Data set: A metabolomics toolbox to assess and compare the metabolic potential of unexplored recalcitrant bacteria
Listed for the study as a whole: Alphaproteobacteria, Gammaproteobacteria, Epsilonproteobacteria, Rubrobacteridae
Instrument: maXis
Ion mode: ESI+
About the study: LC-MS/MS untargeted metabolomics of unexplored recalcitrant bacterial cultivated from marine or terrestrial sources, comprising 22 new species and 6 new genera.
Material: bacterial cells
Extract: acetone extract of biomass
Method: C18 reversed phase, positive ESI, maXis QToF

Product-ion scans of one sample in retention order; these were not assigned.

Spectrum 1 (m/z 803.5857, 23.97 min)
over 40%: [803.5850]
up to 10%: [90.9773	226.9520	634.9379]

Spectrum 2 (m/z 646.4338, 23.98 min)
over 40%: [646.4340]
10 to 40%: [643.9404]
up to 10%: [85.9980	129.9875	226.9522	265.9624	304.9740	644.4406]

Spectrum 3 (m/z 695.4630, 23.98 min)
over 40%: [695.4624]
up to 10%: [226.9522]

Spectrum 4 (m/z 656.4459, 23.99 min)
over 40%: [656.4470]
up to 10%: [226.9515	309.2790	624.4187	654.4589]

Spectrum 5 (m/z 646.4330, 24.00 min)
over 40%: [646.4341]
10 to 40%: [265.9630	643.9401	644.4428]
up to 10%: [129.9872	226.9507	304.9732]

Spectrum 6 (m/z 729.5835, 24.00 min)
over 40%: [729.5844]
up to 10%: [226.9514	695.4636	695.9671]

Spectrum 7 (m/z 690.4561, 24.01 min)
over 40%: [656.4454	656.9489	690.4593]
10 to 40%: [657.4495	657.9512]
up to 10%: [226.9511	624.4216	624.9218]

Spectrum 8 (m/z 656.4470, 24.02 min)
over 40%: [656.4464]
up to 10%: [90.9767	226.9505	265.9637	624.4203	624.9167	654.4351	654.4596	654.9348]

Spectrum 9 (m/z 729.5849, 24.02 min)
over 40%: [729.5851]
up to 10%: [265.9632	695.9673]

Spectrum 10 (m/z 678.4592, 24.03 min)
over 40%: [678.4595]
up to 10%: [646.4357	646.9356	676.4719]

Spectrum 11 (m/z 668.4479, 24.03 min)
over 40%: [668.4465]
up to 10%: [226.9520	665.9546	666.4568]

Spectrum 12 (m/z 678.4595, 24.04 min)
over 40%: [678.4589]
up to 10%: [226.9511	309.2780	646.4346	646.9346	647.4365	676.4427	676.4718	676.9473]

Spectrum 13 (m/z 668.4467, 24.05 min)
over 40%: [668.4464]
10 to 40%: [665.9536	666.4540]
up to 10%: [226.9510]

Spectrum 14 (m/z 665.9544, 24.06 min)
over 40%: [665.4515	665.9532]

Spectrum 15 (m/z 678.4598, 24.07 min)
over 40%: [678.4600]
up to 10%: [226.9513	309.2798	646.4340	646.9362	676.4440	676.4739	676.9395]

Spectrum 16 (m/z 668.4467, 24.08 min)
over 40%: [668.4457]
10 to 40%: [665.9529]
up to 10%: [666.4557]

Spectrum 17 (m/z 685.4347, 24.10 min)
over 40%: [685.4340]
up to 10%: [226.9520	304.9739	683.4811]

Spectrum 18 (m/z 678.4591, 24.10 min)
over 40%: [678.4597]
up to 10%: [309.2790	646.4325	646.9352	676.4443	676.4703	676.9461]

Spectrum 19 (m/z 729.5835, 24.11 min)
over 40%: [729.5834]
10 to 40%: [686.4371	687.4403]
up to 10%: [678.4572]

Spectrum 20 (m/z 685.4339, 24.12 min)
over 40%: [685.4341]
up to 10%: [304.9724	683.4807]

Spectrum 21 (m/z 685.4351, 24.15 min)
over 40%: [685.4346]
up to 10%: [683.4780]

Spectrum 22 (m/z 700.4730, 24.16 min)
over 40%: [700.4725]
up to 10%: [90.9765	226.9510	309.2791	362.9265	430.9116	668.4489	668.9474	698.4547	698.4888	698.9512]

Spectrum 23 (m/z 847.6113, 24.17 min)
over 40%: [847.6088]
10 to 40%: [777.5460	778.5479]
up to 10%: [265.9615	779.5520]

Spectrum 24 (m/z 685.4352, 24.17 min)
over 40%: [685.4344]
up to 10%: [683.4338	683.4811]

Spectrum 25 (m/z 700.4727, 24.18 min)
over 40%: [700.4724]
up to 10%: [90.9766	226.9515	309.2799	362.9255	668.4471	698.4529	698.4855	698.9573]

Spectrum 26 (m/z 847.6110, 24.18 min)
over 40%: [847.6104]
10 to 40%: [777.5472]
up to 10%: [265.9621	778.5496	779.5536]

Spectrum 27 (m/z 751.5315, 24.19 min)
over 40%: [751.5312]
up to 10%: [495.2935	685.4322	700.4753]

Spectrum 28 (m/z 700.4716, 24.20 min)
over 40%: [700.4720]
up to 10%: [90.9764	226.9511	362.9262	430.9153	668.4485	698.4511	698.4837	698.9679]

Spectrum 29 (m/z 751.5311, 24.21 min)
over 40%: [751.5315]
up to 10%: [86.0962	495.2932	700.9744]

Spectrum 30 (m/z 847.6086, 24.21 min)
over 40%: [847.6100]
up to 10%: [90.9767	129.9871	265.9627	304.9742	777.5459	778.5507]

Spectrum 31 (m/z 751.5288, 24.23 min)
over 40%: [751.5310]
up to 10%: [304.9725	495.2924]

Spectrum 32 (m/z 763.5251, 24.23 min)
over 40%: [763.5261]
up to 10%: [101.0710]

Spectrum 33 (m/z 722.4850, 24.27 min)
over 40%: [722.4854]
up to 10%: [309.2776	685.4324	690.4622	690.9616	720.4708	720.9673]

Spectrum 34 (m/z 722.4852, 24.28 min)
over 40%: [722.4852]
up to 10%: [226.9527	309.2775	690.4604	720.4698	720.4983	720.9626]

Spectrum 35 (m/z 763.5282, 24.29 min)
over 40%: [763.5264]

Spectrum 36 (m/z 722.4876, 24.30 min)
over 40%: [722.4863]
up to 10%: [309.2780	720.4645	720.5001	720.9668]

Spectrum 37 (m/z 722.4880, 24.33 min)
over 40%: [722.4857]
up to 10%: [309.2791	690.4561	720.4653	720.5018	720.9684]

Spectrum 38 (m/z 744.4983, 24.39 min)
over 40%: [744.4990]
10 to 40%: [226.9513	265.9625]
up to 10%: [90.9768	129.9881	712.4696	742.4836]

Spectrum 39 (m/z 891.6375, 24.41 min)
over 40%: [891.6365]
up to 10%: [265.9654]

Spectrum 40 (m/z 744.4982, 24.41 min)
over 40%: [744.4988]
up to 10%: [90.9769	129.9877	226.9524	265.9631	742.5110	742.9785]

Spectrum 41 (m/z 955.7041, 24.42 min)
over 40%: [955.7030]
up to 10%: [129.9875	265.9615	891.6393]

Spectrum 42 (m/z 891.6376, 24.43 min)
over 40%: [891.6373]
up to 10%: [226.9528]

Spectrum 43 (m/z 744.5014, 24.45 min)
over 40%: [744.4990]
up to 10%: [90.9765	129.9876	226.9520	265.9630]

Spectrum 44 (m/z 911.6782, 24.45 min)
over 40%: [911.6784]
up to 10%: [226.9516	265.9623]

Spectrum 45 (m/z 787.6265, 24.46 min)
over 40%: [787.6263]
up to 10%: [226.9518]

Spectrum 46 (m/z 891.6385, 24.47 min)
over 40%: [891.6384]

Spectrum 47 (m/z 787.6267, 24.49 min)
over 40%: [787.6263]
up to 10%: [226.9505]

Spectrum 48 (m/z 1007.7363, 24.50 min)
over 40%: [1007.7369]

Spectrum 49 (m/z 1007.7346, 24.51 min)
over 40%: [1007.7356]

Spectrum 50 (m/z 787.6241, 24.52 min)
over 40%: [787.6263]
up to 10%: [226.9521]

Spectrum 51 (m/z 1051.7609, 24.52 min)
over 40%: [1051.7612]
up to 10%: [129.9879]
